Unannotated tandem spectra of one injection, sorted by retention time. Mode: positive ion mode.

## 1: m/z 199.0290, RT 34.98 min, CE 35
strong (>30%): 96.9564 82.8724 157.9172 110.9714 106.9560 80.8675 120.9774 181.1364 68.9925 94.9306

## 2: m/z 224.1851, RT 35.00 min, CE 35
strong (>30%): 207.0774 182.9611
medium (5-30%): 208.1899 178.0850
weak (<5%): 182.0509 200.8962 205.9136 179.1578 135.0499 154.0829

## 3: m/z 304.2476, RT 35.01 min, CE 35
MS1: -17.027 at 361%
strong (>30%): 286.8704 262.9025 285.9318
medium (5-30%): 241.0204 199.1690 263.9211 280.7485 173.1532 234.2913 283.2949

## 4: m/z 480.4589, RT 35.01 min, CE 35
strong (>30%): 461.9380 462.8889
medium (5-30%): 392.1979 158.1994 464.5107 435.2403 429.0181 442.1397 451.2209 371.9189

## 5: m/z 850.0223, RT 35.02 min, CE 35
strong (>30%): 831.5450 604.3049 806.5172 594.2395

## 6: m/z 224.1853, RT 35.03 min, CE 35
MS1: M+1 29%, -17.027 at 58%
strong (>30%): 207.2029 182.9280
medium (5-30%): 208.0702
weak (<5%): 200.9087 177.8751 179.1511 179.9483 174.1156 165.0325 154.0879

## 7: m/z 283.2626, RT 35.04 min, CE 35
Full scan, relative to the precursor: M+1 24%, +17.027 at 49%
strong (>30%): 265.2218 247.2685
medium (5-30%): 95.0152 135.0629 109.0977 149.1339 120.9815 241.1681 267.0063 163.1116

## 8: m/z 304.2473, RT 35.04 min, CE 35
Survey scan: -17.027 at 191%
strong (>30%): 286.8138 286.1519 262.8918
medium (5-30%): 241.0235 199.0670 280.7440 268.2590 258.0690 208.1976
weak (<5%): 277.2465

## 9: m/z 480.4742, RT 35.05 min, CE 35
strong (>30%): 462.0414 471.2677 448.4464
medium (5-30%): 439.0648 390.9370 234.9808 382.9283 438.1197 417.1150 463.3994

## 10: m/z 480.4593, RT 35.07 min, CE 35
strong (>30%): 343.8023 463.5138 444.0957 464.8804 280.9881 440.0369
medium (5-30%): 433.9520 461.8866 435.0703 406.8020

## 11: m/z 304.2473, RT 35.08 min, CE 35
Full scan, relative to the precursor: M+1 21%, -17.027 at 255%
strong (>30%): 286.9573 262.8682 286.1517
medium (5-30%): 241.1601 259.0959
weak (<5%): 257.7332 272.0019 257.0852 219.0563 244.8046

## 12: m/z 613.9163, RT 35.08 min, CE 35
strong (>30%): 595.7576 594.0460 518.0230
medium (5-30%): 577.2050 355.1450 355.8787 469.2726 359.2422 537.3438 534.8234

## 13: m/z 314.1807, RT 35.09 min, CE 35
strong (>30%): 297.1970
medium (5-30%): 295.9831
weak (<5%): 269.2074 272.7110 224.9857 229.0957

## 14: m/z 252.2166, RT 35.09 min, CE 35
strong (>30%): 207.0297 211.0008
medium (5-30%): 234.0874 224.0679
weak (<5%): 194.2074 228.8842 174.9687 210.0097 134.1374 237.2225

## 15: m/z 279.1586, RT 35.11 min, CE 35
strong (>30%): 204.8768
medium (5-30%): 149.0233 261.2365 166.9977
weak (<5%): 237.1560 270.1483 147.1322 221.2737 243.1305 237.9733

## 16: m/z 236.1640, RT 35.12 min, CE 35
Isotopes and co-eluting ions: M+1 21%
strong (>30%): 166.0806
medium (5-30%): 151.0550
weak (<5%): 221.1504 180.1867

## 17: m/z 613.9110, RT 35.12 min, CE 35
strong (>30%): 592.3022 365.2352
medium (5-30%): 578.9775 267.8990 594.7430 597.3705 572.6838 560.7875

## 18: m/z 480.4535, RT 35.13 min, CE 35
strong (>30%): 456.5069 433.9687 406.9634 392.0770 282.9853 461.6938 436.8728 335.7263
medium (5-30%): 401.7557 282.0154

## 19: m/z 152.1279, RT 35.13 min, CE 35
strong (>30%): 135.0944 133.9920
medium (5-30%): 136.0878 124.0756 108.0376
weak (<5%): 90.1015 109.9255 55.9026

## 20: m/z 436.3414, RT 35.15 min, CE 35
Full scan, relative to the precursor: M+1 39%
strong (>30%): 391.2021
weak (<5%): 148.9305 279.1374 394.4861

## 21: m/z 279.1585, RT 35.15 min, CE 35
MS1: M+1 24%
strong (>30%): 204.9733
medium (5-30%): 148.9160 261.1335 147.1184
weak (<5%): 167.0894 233.0235 220.1822 120.9874 201.2583 221.1858

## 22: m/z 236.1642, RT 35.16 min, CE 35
strong (>30%): 166.0434
medium (5-30%): 151.0711
weak (<5%): 221.1057 180.0143

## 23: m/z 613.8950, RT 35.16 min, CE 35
strong (>30%): 593.4887 596.2371 572.8432 587.8920
medium (5-30%): 357.9338

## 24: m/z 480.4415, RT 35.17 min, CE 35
strong (>30%): 462.3867 471.8366 397.9568
medium (5-30%): 425.8283 292.1487 440.0184 215.2082 245.1414 444.3397 312.2143

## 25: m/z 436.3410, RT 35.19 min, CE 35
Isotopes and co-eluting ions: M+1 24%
strong (>30%): 390.9948
weak (<5%): 335.7291 376.2356 149.0990 389.1457 279.1288 259.0533 419.0849

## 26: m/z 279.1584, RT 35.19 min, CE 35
strong (>30%): 204.8452
medium (5-30%): 149.0503 261.2114 147.1017
weak (<5%): 166.9133 222.8159 243.2419 221.2781 201.1880 237.9959

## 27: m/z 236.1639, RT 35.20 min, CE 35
strong (>30%): 165.9853
medium (5-30%): 151.0855
weak (<5%): 221.0927 180.0945 218.0698

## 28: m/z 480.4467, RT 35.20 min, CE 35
strong (>30%): 462.0482 437.0081 223.9803 391.9830 411.0326
medium (5-30%): 463.1469 438.7937 388.4571

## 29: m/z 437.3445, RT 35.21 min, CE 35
strong (>30%): 392.1041 391.4461
medium (5-30%): 418.9547 395.7463 394.1194 413.2023
weak (<5%): 362.9423 324.1510 380.9654 201.0120

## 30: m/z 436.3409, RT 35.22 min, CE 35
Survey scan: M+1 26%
strong (>30%): 391.0981
medium (5-30%): 390.3471
weak (<5%): 148.9934 260.7113 278.8771 260.1047

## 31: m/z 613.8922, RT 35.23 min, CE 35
strong (>30%): 578.1357 357.9006 595.8978
medium (5-30%): 450.1185 532.3882 335.3149 579.0732

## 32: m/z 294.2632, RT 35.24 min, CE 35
strong (>30%): 249.0395
medium (5-30%): 275.9846
weak (<5%): 172.8825 270.8674 231.1310 252.9778 276.8621 284.7394

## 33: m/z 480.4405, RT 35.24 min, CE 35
strong (>30%): 462.2023 462.8445 418.8547
medium (5-30%): 442.2375 406.4713 435.2845 388.1460 381.8223 460.3822 383.3846

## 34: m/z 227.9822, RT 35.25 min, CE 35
strong (>30%): 186.9781
medium (5-30%): 209.1147 210.0213 191.2177
weak (<5%): 121.0024 182.0923 173.1848 165.9388 95.0320 168.0654

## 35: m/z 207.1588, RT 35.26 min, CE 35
strong (>30%): 151.0775 133.0807 145.0600
medium (5-30%): 89.0013 189.0222
weak (<5%): 165.8953 178.8305 160.9905 106.9829 123.0127

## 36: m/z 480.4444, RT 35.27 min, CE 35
strong (>30%): 462.7243 443.9100 404.1409 421.2272 460.4865 359.1077 284.2842 377.4459 436.5221 463.7889

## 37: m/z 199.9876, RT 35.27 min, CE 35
strong (>30%): 158.8607
medium (5-30%): 182.9928
weak (<5%): 182.0103 97.0018 110.9773 112.0432 81.0153 122.0763 83.9109 181.1161

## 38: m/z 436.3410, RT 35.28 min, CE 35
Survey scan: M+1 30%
strong (>30%): 392.1079 391.1043
medium (5-30%): 418.9859 399.1815
weak (<5%): 262.0325 401.8819 393.1720 210.7991 378.1086 167.9390

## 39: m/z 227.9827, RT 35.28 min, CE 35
strong (>30%): 186.8572
medium (5-30%): 210.1361 209.0341
weak (<5%): 191.1843 169.0429 211.1820 108.9828 165.0821 181.1264 182.9834

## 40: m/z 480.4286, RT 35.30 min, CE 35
strong (>30%): 468.3579 433.2385 463.0988 461.7276 422.9272 267.9445 434.1877 405.7783 421.0087 449.2429

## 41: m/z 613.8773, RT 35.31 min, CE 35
strong (>30%): 596.1164 585.7970 569.0397 524.2271 356.7569 596.7936
medium (5-30%): 357.7834 543.5651 448.7887 512.3510

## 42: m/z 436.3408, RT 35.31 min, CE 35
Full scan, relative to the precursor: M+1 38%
strong (>30%): 392.0359
medium (5-30%): 390.9539 419.0219
weak (<5%): 419.9857 396.0308 378.0174 396.8849 268.1896 377.0114 417.1430

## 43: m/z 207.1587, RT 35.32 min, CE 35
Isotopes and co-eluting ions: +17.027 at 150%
strong (>30%): 151.0703 132.9646 145.0685
medium (5-30%): 88.8949 189.1809
weak (<5%): 165.8768 118.9492 149.1475 107.0125 164.9132

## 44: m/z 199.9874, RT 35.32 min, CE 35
strong (>30%): 158.8735
medium (5-30%): 183.0576
weak (<5%): 182.0274 111.0845 83.9410 82.9385 181.1508 96.9728 94.9768 107.9588

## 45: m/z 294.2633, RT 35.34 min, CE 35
strong (>30%): 249.0382
weak (<5%): 275.9921 276.9424 253.0142 231.1750 172.1950 257.9570 173.0966

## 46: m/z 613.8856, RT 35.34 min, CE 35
strong (>30%): 597.2096 596.3001 373.7839
medium (5-30%): 501.7496 281.0059 358.1121 604.3388

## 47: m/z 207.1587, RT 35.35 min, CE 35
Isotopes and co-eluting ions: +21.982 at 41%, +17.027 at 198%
strong (>30%): 151.0986 133.0505 144.9699
medium (5-30%): 88.9538 189.1175
weak (<5%): 100.9716 119.1118 163.0787 165.8786 147.1379

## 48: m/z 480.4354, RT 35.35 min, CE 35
strong (>30%): 462.4671 436.1223 434.0327 442.1657 463.0714 471.5182 445.0912 382.0274 434.9325 275.0208

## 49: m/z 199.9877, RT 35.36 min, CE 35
strong (>30%): 158.9678
medium (5-30%): 183.0603
weak (<5%): 182.0552 181.2040 98.0331 84.0201 107.9944 97.0933 95.0547 122.1402

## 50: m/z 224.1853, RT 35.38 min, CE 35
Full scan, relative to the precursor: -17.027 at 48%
strong (>30%): 206.9863 182.8589
medium (5-30%): 208.1040
weak (<5%): 200.9659 210.0364 179.9891 196.2374 212.0273 178.0720 165.1555

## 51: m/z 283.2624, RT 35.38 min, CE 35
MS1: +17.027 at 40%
strong (>30%): 265.1509 247.2509
medium (5-30%): 135.0966 95.0486 109.0760 149.1530 163.1308 177.0944 267.0834 241.3026

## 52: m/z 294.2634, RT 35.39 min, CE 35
strong (>30%): 249.0501
weak (<5%): 252.8674 277.0734 275.9130 173.1331 238.0246 231.0925

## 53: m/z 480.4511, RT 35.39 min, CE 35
strong (>30%): 461.1713 462.2963 433.7032 382.0892 424.9159 361.4326 420.0144 381.3189 463.8302
medium (5-30%): 389.6891

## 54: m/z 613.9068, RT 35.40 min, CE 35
strong (>30%): 360.4283 588.8716 578.1268 486.4185 595.9366 358.1107 442.9558 575.7193 584.4681 533.8679

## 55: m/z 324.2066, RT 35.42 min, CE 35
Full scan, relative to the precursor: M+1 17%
strong (>30%): 268.1277
weak (<5%): 278.9220 212.1443

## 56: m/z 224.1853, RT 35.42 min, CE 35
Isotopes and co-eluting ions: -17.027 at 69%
strong (>30%): 207.0985 182.9371
medium (5-30%): 206.1676 208.1142
weak (<5%): 200.8568 165.0130 195.9738 180.0670 209.8981 179.1653

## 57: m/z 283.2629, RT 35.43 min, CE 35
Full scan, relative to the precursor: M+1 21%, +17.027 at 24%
strong (>30%): 265.2114 247.2970
medium (5-30%): 135.0554 149.1498 95.0465 121.0043 137.1578 177.1509 109.0264 241.2924

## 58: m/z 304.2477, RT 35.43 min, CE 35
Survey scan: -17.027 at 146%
strong (>30%): 286.1116 287.0673 262.9098
medium (5-30%): 280.9225 199.0576 264.0453 228.0023 164.0243 218.9248 230.0108

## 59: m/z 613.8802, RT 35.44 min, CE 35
strong (>30%): 432.2347 594.9465 569.1201 397.9908 575.9201 570.7132 527.8653 355.1815
medium (5-30%): 429.4495 428.0534

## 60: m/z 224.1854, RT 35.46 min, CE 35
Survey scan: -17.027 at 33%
strong (>30%): 206.9686 182.9330
medium (5-30%): 208.0201
weak (<5%): 200.9174 178.0407 180.1109 165.0570 154.1007 178.8288 168.0711

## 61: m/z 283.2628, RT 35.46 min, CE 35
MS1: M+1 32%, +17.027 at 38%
strong (>30%): 265.2175 247.2314
medium (5-30%): 95.0819 135.1014 241.2095 163.0623 241.9505 108.9988 149.0287 120.9521

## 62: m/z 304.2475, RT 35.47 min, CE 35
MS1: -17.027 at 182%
strong (>30%): 262.8570 287.0085 286.2110
medium (5-30%): 199.1738 257.9530 254.9509 225.8484 263.9296
weak (<5%): 240.9952 267.8425

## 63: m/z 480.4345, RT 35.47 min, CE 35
strong (>30%): 463.1366 462.1242 433.9935 424.9518
medium (5-30%): 346.1053 373.6586 439.0667 358.3345 405.8027 285.2774

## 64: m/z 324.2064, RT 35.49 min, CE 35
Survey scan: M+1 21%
strong (>30%): 268.1241
weak (<5%): 278.9265 212.1466

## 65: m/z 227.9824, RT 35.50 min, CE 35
strong (>30%): 186.9090
medium (5-30%): 210.0892 209.1137
weak (<5%): 191.1459 211.0257 95.0069 182.1498 101.9878 134.9896 121.0711

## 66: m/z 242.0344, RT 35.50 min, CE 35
strong (>30%): 200.9850 224.1558 205.1650
medium (5-30%): 223.2019 123.0591 206.1203 120.9876 196.0600 197.0836 97.1113

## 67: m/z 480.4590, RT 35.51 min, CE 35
strong (>30%): 462.5525 438.8048 465.9980 471.7661 394.9787 356.0184
medium (5-30%): 463.3070 379.0974 433.4410 435.1351

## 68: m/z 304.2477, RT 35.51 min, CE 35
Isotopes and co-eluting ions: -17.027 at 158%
strong (>30%): 286.9819 286.1456 262.7744
medium (5-30%): 263.8830 241.0415 199.0952 258.2404 258.9758 260.2445
weak (<5%): 294.9170

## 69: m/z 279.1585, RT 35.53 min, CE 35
strong (>30%): 204.9198 148.9200
medium (5-30%): 261.2665
weak (<5%): 146.9934 166.9325 243.1647 234.9616 221.1273 238.0787 233.0086

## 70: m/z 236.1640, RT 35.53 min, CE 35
strong (>30%): 166.0718
medium (5-30%): 150.9456
weak (<5%): 221.0673 180.0978

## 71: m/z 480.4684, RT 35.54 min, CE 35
strong (>30%): 422.2940 464.4244 419.8233 462.0745 463.4093 381.6675 439.3669 455.8063 254.8362 443.8976

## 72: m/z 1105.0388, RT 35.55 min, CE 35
strong (>30%): 949.6976

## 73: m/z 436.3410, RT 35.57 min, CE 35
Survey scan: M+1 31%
strong (>30%): 390.9424
weak (<5%): 149.0789 408.2598 418.4607 395.1837 393.0743 325.2563 372.2729

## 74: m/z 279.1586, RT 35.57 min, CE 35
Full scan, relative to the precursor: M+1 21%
strong (>30%): 204.7982
medium (5-30%): 148.9991 261.0845 147.0487
weak (<5%): 166.9732 221.1241 187.0660 201.0419 219.1066 207.0717

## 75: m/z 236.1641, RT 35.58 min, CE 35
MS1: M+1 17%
strong (>30%): 166.0053
medium (5-30%): 151.0040
weak (<5%): 221.1791 180.1335

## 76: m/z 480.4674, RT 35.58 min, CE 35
strong (>30%): 463.0787 462.1486 417.1736 278.3098
medium (5-30%): 406.9608 268.2617 193.1859 420.2715

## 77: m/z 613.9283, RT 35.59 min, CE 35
strong (>30%): 282.0758 596.9529 595.8466 356.2582 568.1620
medium (5-30%): 518.0735 595.0178 591.0971

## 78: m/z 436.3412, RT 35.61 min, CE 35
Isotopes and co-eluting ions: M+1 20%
strong (>30%): 390.9398
weak (<5%): 149.0900 279.0223 391.9260 297.0533

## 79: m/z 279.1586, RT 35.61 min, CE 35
strong (>30%): 204.9121
medium (5-30%): 148.9433 204.2495 147.0291
weak (<5%): 166.8629 261.3188 238.0818 243.1897 233.1065 237.2994

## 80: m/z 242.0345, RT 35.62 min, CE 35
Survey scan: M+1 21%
strong (>30%): 200.9005 223.1179 224.0574
medium (5-30%): 196.1351 205.2205 108.9977 185.2270 135.0178 182.0240 171.1937

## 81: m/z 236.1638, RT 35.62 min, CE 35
strong (>30%): 165.9906
medium (5-30%): 151.0971
weak (<5%): 221.0254 180.0577

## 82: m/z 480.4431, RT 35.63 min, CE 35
strong (>30%): 461.6520 444.4195 424.8995 391.1621 434.7508 410.8580 463.2379

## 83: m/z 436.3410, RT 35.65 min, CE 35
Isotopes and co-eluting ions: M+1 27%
strong (>30%): 390.9474
medium (5-30%): 148.8990
weak (<5%): 279.0848

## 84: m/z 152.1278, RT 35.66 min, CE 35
strong (>30%): 135.0477 133.9635 123.9697 110.9607
medium (5-30%): 90.0983 96.0379 106.8770 130.8837 143.0035 89.0152

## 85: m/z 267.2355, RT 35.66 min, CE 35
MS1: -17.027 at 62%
strong (>30%): 249.1224 234.8624 250.1555
medium (5-30%): 226.0780 211.0756 137.0731 251.0743 224.9543 209.1508 154.9383

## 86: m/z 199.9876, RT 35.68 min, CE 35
strong (>30%): 158.9677
weak (<5%): 182.0648 183.0010 111.0246 98.0567 181.0656 111.9684 84.0556 122.0220 82.0501

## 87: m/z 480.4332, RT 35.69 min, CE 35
strong (>30%): 463.3882 454.0292 437.0167 421.1986 435.7196 395.1473 406.6680 334.0098 438.4849 398.8945

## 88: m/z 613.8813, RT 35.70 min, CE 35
strong (>30%): 577.8054 550.6160 436.3411
medium (5-30%): 297.0840 571.2696 298.0825 480.4438 569.5374 524.4421

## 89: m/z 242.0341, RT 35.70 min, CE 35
strong (>30%): 200.8257 224.1846 223.1557
medium (5-30%): 135.1011 121.0169 205.1951 225.1859 196.2153 122.9979 109.0937

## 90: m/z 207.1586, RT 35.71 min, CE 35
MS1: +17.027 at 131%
strong (>30%): 151.0562 133.0747 144.9270
medium (5-30%): 89.0289 189.0845
weak (<5%): 106.9630 165.9991 101.0527 119.0737 161.0306

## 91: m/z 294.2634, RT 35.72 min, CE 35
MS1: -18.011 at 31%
strong (>30%): 249.0851
weak (<5%): 275.9935 231.0745 252.8966 265.9258 173.0031 258.9883

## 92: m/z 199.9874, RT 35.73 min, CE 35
strong (>30%): 158.8630
medium (5-30%): 182.9832
weak (<5%): 112.1165 98.0423 182.0856 111.0412 82.9726 96.9727 95.9637 122.0202

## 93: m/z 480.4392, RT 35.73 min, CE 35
strong (>30%): 461.8968 462.7811 451.1714 403.2106 438.8741 368.2260
medium (5-30%): 333.0887 435.4693 420.3575 425.8186

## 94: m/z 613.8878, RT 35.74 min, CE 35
strong (>30%): 318.0385 500.1077 586.1242 597.3651 355.9940 593.8595
medium (5-30%): 587.3480

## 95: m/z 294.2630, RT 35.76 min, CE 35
strong (>30%): 249.0409
medium (5-30%): 276.0457
weak (<5%): 231.0832 259.2073 254.0312 277.0305 252.9777

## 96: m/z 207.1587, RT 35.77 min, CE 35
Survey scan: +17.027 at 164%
strong (>30%): 151.0022 133.0459 145.0609
medium (5-30%): 89.0260 189.1236
weak (<5%): 107.0974 191.0706 165.9231 100.9043 179.1180

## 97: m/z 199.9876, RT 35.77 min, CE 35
strong (>30%): 158.9081
weak (<5%): 183.0821 182.0181 111.0717 176.8560 112.0192 82.9938 121.0607 83.9807 68.9737

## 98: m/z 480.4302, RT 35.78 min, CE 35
strong (>30%): 461.9378 463.1679 420.0995
medium (5-30%): 423.3803 422.4002 250.2242 441.3344 461.0696 186.0148 367.7518

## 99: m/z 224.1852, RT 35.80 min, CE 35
strong (>30%): 207.1384 182.8552
medium (5-30%): 208.1339 206.1034
weak (<5%): 200.9232 180.0440 177.9901 165.1361 179.0585

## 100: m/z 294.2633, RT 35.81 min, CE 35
strong (>30%): 249.0701
medium (5-30%): 276.1163
weak (<5%): 252.7838 277.0671 230.7970 172.8381 259.2569 270.9787

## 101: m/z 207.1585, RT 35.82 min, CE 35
strong (>30%): 151.0797 133.0332
medium (5-30%): 145.0974 88.9960 189.1217
weak (<5%): 107.0673 163.0621 165.8966 179.1135 118.9513

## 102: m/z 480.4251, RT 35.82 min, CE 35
strong (>30%): 462.1004 451.6887
medium (5-30%): 402.0293 379.0502 276.0642 406.6602 436.3881 421.1022

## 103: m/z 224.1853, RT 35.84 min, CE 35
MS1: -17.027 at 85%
strong (>30%): 207.1295 182.9808
medium (5-30%): 208.1156 200.8040
weak (<5%): 178.0553 154.0342 164.9208 152.9920 203.9651

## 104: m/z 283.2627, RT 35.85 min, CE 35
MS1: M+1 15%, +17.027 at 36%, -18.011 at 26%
strong (>30%): 265.0973 247.2361
medium (5-30%): 95.0382 135.1363 149.0525 109.0356 151.1768 241.2325 267.0701 191.1561

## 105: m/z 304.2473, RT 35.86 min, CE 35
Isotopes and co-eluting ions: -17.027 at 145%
strong (>30%): 262.8251 286.8002 285.8254
medium (5-30%): 280.7679 240.8752 259.0344
weak (<5%): 257.7253 246.2267 244.8170 234.0693

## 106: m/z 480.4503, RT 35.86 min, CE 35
strong (>30%): 442.4864 462.3381 441.6565 434.9909 371.2826 416.8288 463.0744 394.3889
medium (5-30%): 443.9136 411.0722

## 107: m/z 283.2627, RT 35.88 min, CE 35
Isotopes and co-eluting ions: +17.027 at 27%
strong (>30%): 265.1435 247.2595
medium (5-30%): 149.0565 94.9913 241.1597 135.1107 108.9899 151.1820 163.1115 267.0090

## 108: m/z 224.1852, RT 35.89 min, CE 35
strong (>30%): 207.0501 182.9261
medium (5-30%): 207.9567
weak (<5%): 178.0015 121.0819 165.0209

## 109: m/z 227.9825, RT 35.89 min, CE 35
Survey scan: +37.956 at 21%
strong (>30%): 186.9660
medium (5-30%): 210.1961 209.1936
weak (<5%): 121.0077 181.7822 112.9548 192.1677 200.1193 181.0278 191.2154

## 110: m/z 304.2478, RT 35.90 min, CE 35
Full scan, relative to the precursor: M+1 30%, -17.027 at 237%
strong (>30%): 286.9503 286.2381 262.9579
medium (5-30%): 259.1125 262.2854 245.1581 231.9174 280.7222 263.7656 243.7906

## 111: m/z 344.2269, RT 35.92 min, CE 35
strong (>30%): 327.1927

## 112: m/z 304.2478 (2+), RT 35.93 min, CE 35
strong (>30%): 262.8832 286.7675 285.8410
medium (5-30%): 280.6725 258.2018 259.0403 219.0293 199.0154 263.9894
weak (<5%): 269.0714

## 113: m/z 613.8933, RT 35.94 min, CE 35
strong (>30%): 592.3052 359.2021 596.5916 597.5071 567.7165
medium (5-30%): 585.7092 595.9421 464.1087 553.8391 358.1805

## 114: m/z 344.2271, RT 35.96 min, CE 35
strong (>30%): 327.2207
weak (<5%): 298.5338

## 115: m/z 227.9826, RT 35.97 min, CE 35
strong (>30%): 186.8364
medium (5-30%): 209.1054
weak (<5%): 210.1622 190.9934 193.0941 211.1742 109.0985 182.0999 149.0773 214.1701

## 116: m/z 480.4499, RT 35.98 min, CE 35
strong (>30%): 433.9813 451.8820 462.2271
medium (5-30%): 466.4338 444.2893 439.6660 314.9673 459.8107 462.9517 437.0133

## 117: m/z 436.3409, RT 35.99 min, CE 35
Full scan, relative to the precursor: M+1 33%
strong (>30%): 391.1100
weak (<5%): 279.0946 149.0137 373.0595 418.3551 167.0375

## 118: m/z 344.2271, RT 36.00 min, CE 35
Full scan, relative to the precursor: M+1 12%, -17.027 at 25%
strong (>30%): 327.1469

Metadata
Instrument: LTQ-FT (Thermo Fisher Scientific)
Run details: a blank or control run
Title: LC-MS analysis of parsley
